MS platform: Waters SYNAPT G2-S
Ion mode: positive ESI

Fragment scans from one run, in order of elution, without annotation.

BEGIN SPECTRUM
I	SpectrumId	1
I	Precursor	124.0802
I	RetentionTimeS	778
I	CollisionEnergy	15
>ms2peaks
79.0470, 91
112.0929, 30
120.9195, 59
124.0788, 14
124.0840, 100
END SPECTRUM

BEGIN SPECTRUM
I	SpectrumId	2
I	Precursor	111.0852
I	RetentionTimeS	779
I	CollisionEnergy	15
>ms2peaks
98.9538, 100
102.9477, 40
104.9467, 50
END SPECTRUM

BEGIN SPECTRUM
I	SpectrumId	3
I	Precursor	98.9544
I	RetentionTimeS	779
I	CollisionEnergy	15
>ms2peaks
55.9040, 18
57.0735, 26
59.9005, 17
59.9745, 30
64.0034, 48
66.9864, 31
69.0147, 44
69.0649, 18
70.9927, 40
79.9184, 18
80.8988, 23
84.9481, 23
86.8878, 21
87.0344, 15
87.9965, 21
88.9940, 100
91.0504, 14
97.0298, 16
END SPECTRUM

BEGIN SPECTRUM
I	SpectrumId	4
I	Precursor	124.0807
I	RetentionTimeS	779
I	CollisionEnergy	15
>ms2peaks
78.8722, 12
79.0983, 10
83.0527, 10
102.0394, 7
108.0615, 11
109.0670, 9
124.0827, 100
END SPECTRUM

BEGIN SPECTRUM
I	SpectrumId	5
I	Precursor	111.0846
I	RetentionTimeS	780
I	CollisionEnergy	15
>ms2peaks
57.9272, 36
70.0939, 18
81.9304, 39
83.9305, 38
85.0710, 31
95.9464, 23
98.9529, 37
99.9428, 31
100.9483, 21
111.0858, 100
END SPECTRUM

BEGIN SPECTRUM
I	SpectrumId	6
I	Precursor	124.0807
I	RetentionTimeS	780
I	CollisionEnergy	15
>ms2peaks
72.0300, 87
83.0170, 74
109.0679, 100
124.0813, 94
END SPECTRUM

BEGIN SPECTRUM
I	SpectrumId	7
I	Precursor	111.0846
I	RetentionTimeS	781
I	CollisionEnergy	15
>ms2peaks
72.0737, 100
95.0514, 95
99.0544, 80
111.0851, 70
END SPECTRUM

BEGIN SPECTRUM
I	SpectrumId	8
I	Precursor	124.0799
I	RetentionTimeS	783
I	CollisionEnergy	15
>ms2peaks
62.0002, 30
82.0584, 31
85.9380, 67
97.0685, 100
END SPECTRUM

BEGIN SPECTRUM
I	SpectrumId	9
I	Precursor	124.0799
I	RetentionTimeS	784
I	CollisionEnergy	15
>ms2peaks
84.0489, 100
112.0560, 59
124.0805, 91
END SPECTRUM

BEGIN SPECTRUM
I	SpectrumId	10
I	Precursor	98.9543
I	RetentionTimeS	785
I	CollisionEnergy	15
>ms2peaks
52.9907, 44
56.8922, 52
57.0839, 37
60.9159, 48
61.9818, 69
63.0601, 41
63.8977, 52
64.0183, 41
74.0973, 37
77.9136, 100
79.0197, 41
79.0444, 96
85.1094, 66
85.9318, 52
92.9990, 36
94.0559, 55
96.0776, 65
96.1003, 41
END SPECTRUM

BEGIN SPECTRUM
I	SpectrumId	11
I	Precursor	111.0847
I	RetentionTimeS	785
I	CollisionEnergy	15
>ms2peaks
70.0576, 100
97.9459, 23
100.9487, 21
END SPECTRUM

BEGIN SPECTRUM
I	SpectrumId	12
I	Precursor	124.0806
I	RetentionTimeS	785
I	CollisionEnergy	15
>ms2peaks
80.0415, 54
91.0487, 100
96.0607, 63
110.0646, 51
END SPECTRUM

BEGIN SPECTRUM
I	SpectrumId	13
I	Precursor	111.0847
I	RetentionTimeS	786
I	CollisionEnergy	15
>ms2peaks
70.0584, 100
98.9546, 79
100.9505, 48
END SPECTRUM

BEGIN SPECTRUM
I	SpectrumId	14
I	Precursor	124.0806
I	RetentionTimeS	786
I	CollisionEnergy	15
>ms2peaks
84.0733, 28
84.7023, 31
85.1847, 100
END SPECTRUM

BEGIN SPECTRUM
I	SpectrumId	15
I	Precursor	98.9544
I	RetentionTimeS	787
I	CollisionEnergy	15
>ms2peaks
53.9183, 30
54.9764, 71
57.0324, 44
57.9382, 44
65.9468, 60
68.0925, 88
68.0985, 100
69.0438, 37
70.9746, 37
79.8808, 37
82.9463, 29
83.0570, 31
93.8610, 52
93.8929, 40
END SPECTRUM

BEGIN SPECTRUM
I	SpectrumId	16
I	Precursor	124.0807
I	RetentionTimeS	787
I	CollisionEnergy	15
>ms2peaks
63.0219, 28
83.0545, 94
99.9716, 51
111.0839, 62
119.9218, 49
124.0811, 100
END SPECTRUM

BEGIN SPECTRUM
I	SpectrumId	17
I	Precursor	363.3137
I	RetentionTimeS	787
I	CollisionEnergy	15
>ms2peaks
83.0516, 33
105.8983, 30
133.0804, 100
135.1104, 50
139.0422, 23
159.1101, 60
160.9998, 31
162.8901, 21
195.1235, 29
240.0166, 23
271.1829, 43
282.6981, 26
294.0722, 56
295.1990, 22
311.2035, 23
320.0529, 37
331.3443, 27
346.2758, 38
END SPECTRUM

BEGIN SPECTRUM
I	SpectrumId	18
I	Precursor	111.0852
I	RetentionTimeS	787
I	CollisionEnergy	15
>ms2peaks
69.0357, 90
72.0370, 47
95.9464, 38
98.9511, 82
99.9611, 100
100.9493, 52
END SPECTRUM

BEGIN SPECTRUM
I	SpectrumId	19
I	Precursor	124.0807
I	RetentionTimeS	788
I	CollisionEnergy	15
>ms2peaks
107.0529, 65
109.0674, 18
124.0844, 100
END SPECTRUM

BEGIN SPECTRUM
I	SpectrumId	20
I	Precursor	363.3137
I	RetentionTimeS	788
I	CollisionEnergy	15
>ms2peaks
107.0634, 69
111.0742, 27
122.0277, 35
135.1096, 100
145.0924, 32
152.9665, 45
160.1147, 25
194.0509, 25
199.1417, 28
216.0977, 29
225.1070, 37
234.0237, 26
238.8313, 39
241.1906, 34
264.1420, 33
277.2089, 25
311.1924, 53
321.7119, 32
END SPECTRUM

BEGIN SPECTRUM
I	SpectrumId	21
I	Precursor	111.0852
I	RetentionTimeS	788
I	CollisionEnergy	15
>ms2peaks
76.9258, 28
95.9476, 54
98.9525, 25
100.9483, 30
111.0861, 100
END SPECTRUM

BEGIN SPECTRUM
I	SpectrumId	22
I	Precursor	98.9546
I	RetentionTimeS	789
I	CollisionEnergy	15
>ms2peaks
55.0655, 60
57.0648, 66
62.0122, 45
66.9934, 59
70.9835, 88
71.9109, 40
74.0639, 67
74.8955, 40
78.0435, 45
80.0685, 41
81.0166, 36
81.0909, 55
83.1187, 100
84.0760, 76
87.0540, 38
92.1136, 59
93.0464, 40
93.1129, 39
END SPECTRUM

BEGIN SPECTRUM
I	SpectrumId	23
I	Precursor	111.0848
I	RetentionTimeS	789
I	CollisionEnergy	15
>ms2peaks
59.0218, 49
74.9298, 71
88.9940, 51
94.0602, 94
97.9487, 100
98.9540, 96
100.9494, 41
END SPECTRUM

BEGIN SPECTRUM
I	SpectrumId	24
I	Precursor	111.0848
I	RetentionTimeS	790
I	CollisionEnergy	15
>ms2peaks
98.9519, 100
END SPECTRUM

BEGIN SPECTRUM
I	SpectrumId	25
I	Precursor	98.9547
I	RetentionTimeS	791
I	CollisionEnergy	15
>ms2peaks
51.9889, 23
56.0241, 35
56.0497, 23
60.0510, 23
62.9165, 100
64.0312, 23
66.0228, 28
69.0845, 48
82.8865, 74
84.9936, 29
86.9046, 32
92.9459, 49
END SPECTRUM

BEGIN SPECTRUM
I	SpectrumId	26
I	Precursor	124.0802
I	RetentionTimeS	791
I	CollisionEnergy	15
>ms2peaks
110.0742, 25
124.0763, 13
124.0817, 100
END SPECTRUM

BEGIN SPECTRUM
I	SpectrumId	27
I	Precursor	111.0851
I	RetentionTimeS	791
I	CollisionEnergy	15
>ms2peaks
86.9970, 51
99.9559, 34
100.9504, 51
104.0040, 100
END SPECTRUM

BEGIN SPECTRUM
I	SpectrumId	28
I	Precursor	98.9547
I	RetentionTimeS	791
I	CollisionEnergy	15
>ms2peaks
72.0819, 100
END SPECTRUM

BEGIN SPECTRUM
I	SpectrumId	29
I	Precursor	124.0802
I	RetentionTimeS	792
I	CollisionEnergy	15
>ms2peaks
82.0563, 88
84.0760, 100
92.9850, 58
124.0837, 54
END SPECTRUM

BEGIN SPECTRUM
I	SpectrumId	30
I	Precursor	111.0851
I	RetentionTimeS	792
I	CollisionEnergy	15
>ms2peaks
72.0556, 68
81.9268, 40
83.9338, 40
89.0063, 69
111.0842, 100
111.0883, 95
END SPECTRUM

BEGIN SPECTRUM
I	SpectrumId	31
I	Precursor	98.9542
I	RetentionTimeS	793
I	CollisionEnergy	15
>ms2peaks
50.6944, 72
73.7018, 94
80.7272, 100
94.9461, 72
97.3487, 53
END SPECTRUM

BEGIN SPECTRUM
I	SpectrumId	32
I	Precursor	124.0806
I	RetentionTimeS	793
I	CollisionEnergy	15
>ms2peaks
110.0631, 82
112.0512, 66
124.0799, 100
END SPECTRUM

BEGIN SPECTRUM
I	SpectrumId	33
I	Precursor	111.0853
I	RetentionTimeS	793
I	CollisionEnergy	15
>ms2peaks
68.0424, 45
100.9492, 100
111.0862, 88
END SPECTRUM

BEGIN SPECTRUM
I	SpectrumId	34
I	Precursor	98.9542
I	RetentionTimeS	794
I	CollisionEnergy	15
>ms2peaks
59.0145, 100
END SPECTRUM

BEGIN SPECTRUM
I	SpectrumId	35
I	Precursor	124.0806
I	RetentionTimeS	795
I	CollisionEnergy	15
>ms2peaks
83.0530, 100
84.2384, 90
111.0821, 74
124.0812, 71
END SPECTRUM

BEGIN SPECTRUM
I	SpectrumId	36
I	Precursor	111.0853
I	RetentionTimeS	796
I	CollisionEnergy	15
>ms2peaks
93.0385, 43
97.9477, 46
98.9532, 78
111.0852, 100
END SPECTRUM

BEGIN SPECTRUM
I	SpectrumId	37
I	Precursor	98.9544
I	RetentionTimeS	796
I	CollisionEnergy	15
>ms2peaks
52.6844, 100
END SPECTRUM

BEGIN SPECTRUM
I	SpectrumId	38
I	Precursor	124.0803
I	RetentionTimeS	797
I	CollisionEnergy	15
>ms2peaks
86.4028, 37
100.3847, 100
124.0837, 23
END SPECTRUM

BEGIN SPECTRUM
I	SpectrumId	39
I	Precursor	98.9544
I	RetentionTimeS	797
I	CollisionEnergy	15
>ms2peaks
97.9421, 100
END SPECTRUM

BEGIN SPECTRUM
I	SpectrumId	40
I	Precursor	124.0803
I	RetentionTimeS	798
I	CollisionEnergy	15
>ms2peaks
111.0880, 47
112.0786, 55
124.0810, 100
END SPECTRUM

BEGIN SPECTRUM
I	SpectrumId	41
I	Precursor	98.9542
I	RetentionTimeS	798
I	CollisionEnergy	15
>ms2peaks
70.1169, 51
81.7795, 100
85.0407, 48
END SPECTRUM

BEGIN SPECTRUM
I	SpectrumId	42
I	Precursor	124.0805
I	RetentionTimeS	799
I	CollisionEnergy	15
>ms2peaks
83.0530, 72
108.0484, 47
124.0821, 100
END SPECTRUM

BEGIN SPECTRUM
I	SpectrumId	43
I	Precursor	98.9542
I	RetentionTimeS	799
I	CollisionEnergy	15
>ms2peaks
99.0581, 100
END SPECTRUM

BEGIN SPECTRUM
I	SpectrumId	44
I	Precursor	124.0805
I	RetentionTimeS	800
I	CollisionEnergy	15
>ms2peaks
96.0374, 53
110.4568, 72
124.0807, 100
END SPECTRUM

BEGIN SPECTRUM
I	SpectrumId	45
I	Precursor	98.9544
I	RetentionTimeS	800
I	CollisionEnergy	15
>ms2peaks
57.6577, 100
END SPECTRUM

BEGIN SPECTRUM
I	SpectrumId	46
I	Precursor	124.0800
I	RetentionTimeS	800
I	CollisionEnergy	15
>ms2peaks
68.0438, 86
97.0680, 71
107.0551, 100
END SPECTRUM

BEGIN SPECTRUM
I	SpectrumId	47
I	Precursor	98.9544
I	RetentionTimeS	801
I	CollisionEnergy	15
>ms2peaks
54.4348, 100
END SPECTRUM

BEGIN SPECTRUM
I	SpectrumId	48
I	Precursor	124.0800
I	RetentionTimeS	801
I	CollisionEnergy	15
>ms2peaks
91.0468, 29
109.6300, 29
111.1875, 21
113.9833, 21
124.0801, 100
END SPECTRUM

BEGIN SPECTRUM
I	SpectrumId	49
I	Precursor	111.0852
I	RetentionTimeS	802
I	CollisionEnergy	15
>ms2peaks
81.9275, 100
87.0867, 45
106.0117, 38
END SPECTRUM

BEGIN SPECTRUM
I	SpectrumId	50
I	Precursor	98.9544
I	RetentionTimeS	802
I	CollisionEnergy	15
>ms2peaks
62.3954, 100
END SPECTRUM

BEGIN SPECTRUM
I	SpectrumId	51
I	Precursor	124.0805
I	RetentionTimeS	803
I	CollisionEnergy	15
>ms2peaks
67.0222, 100
106.0312, 100
END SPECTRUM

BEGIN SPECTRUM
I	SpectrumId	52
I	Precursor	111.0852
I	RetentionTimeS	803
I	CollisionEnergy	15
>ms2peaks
65.8060, 100
86.9338, 99
END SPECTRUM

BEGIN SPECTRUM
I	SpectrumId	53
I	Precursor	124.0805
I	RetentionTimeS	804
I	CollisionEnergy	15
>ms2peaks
83.0521, 73
111.0862, 68
124.0800, 100
END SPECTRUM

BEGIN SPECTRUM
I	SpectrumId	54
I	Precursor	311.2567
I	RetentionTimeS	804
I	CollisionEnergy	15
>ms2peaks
98.0642, 20
131.9803, 13
143.1372, 21
150.0723, 23
170.0626, 16
191.1239, 13
202.0739, 17
203.8627, 16
206.0219, 18
225.0361, 20
226.0414, 15
228.9855, 27
241.1537, 20
260.2894, 18
267.0629, 18
283.1458, 14
311.2522, 53
311.2593, 100
END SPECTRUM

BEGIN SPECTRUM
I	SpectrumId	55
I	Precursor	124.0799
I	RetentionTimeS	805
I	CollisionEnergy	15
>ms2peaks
86.0769, 35
97.0646, 46
124.0795, 100
END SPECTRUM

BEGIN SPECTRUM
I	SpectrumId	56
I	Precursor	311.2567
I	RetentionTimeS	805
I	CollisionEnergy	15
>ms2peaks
119.0543, 54
125.0106, 45
137.0733, 42
157.9845, 52
168.9344, 49
181.0827, 51
184.0929, 45
192.9768, 41
217.0979, 38
220.0574, 59
228.0867, 48
231.1203, 38
248.0609, 69
248.1986, 41
251.1065, 39
295.1252, 76
296.1505, 100
311.2596, 51
END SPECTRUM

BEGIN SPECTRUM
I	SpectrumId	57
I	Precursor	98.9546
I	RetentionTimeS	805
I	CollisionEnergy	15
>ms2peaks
56.0936, 100
END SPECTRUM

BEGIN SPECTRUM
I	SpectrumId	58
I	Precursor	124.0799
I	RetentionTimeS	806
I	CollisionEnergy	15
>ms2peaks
97.0684, 44
108.0388, 100
111.5024, 36
112.0709, 31
END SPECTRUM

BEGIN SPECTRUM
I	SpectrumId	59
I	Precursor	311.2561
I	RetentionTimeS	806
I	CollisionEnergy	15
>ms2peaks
95.0547, 17
106.0669, 12
115.0509, 25
130.1155, 10
140.0827, 13
145.0963, 15
152.9346, 14
187.1045, 23
193.1268, 15
203.0002, 10
232.9358, 14
248.9870, 25
254.9413, 10
271.2870, 14
272.8824, 13
282.1288, 35
296.1993, 11
311.2587, 100
END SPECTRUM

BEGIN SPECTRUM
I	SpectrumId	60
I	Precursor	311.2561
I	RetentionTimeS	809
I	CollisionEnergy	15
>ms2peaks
72.0377, 21
91.0464, 39
123.9678, 50
163.1161, 100
175.0870, 34
179.1233, 27
180.0742, 18
183.8542, 42
185.0990, 21
193.0477, 30
202.1137, 30
215.1381, 44
222.2270, 27
227.1035, 30
229.1047, 18
293.1267, 17
305.9111, 18
311.2578, 37
END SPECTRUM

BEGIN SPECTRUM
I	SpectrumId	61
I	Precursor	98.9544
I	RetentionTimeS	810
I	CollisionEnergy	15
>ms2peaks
71.0166, 100
END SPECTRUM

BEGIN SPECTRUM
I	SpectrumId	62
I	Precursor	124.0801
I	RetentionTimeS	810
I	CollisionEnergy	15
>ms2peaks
62.1374, 54
95.8105, 58
109.0979, 100
124.0811, 73
END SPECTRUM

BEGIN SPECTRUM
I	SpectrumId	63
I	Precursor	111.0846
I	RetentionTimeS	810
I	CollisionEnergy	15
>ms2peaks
86.4006, 50
87.9952, 89
98.9563, 100
111.0839, 45
END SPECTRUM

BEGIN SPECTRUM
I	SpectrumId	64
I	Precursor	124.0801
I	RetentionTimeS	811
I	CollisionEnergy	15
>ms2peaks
55.0471, 100
78.7450, 77
106.0602, 60
124.0800, 51
END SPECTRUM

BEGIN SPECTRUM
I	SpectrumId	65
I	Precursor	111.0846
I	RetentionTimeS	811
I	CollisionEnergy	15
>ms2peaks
78.9226, 11
85.0687, 27
89.0050, 10
94.0580, 17
98.9533, 72
111.0857, 100
END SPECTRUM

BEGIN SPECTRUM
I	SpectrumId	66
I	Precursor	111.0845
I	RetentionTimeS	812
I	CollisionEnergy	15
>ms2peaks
97.1310, 100
98.9535, 51
98.9579, 69
111.0818, 15
111.0862, 93
END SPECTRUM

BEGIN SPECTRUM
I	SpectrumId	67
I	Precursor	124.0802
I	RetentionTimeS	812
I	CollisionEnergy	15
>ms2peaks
75.8835, 24
107.0538, 100
END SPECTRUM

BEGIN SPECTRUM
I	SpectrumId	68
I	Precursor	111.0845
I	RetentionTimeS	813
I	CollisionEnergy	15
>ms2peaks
61.2285, 58
67.3789, 61
84.9379, 100
END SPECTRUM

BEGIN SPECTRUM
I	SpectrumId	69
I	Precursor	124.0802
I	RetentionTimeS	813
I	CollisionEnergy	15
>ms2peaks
55.0461, 50
90.1101, 38
97.0686, 62
107.0515, 29
124.0813, 100
END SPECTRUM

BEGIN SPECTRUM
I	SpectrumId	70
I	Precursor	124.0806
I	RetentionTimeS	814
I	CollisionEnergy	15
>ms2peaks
66.0274, 62
98.0665, 92
109.0374, 38
124.0788, 100
END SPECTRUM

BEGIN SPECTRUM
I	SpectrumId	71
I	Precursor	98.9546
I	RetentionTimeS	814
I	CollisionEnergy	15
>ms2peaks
53.9878, 100
57.9239, 89
64.9658, 50
76.9591, 63
END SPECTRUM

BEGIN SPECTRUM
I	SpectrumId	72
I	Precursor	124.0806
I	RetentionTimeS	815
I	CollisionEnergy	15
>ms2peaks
82.4211, 33
124.0837, 100
END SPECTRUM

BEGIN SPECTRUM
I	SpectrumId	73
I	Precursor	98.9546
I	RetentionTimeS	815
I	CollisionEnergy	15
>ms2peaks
67.8066, 100
END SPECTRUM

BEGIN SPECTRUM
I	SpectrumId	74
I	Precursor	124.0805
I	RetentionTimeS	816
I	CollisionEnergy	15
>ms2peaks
65.3384, 45
113.9565, 37
124.0808, 100
END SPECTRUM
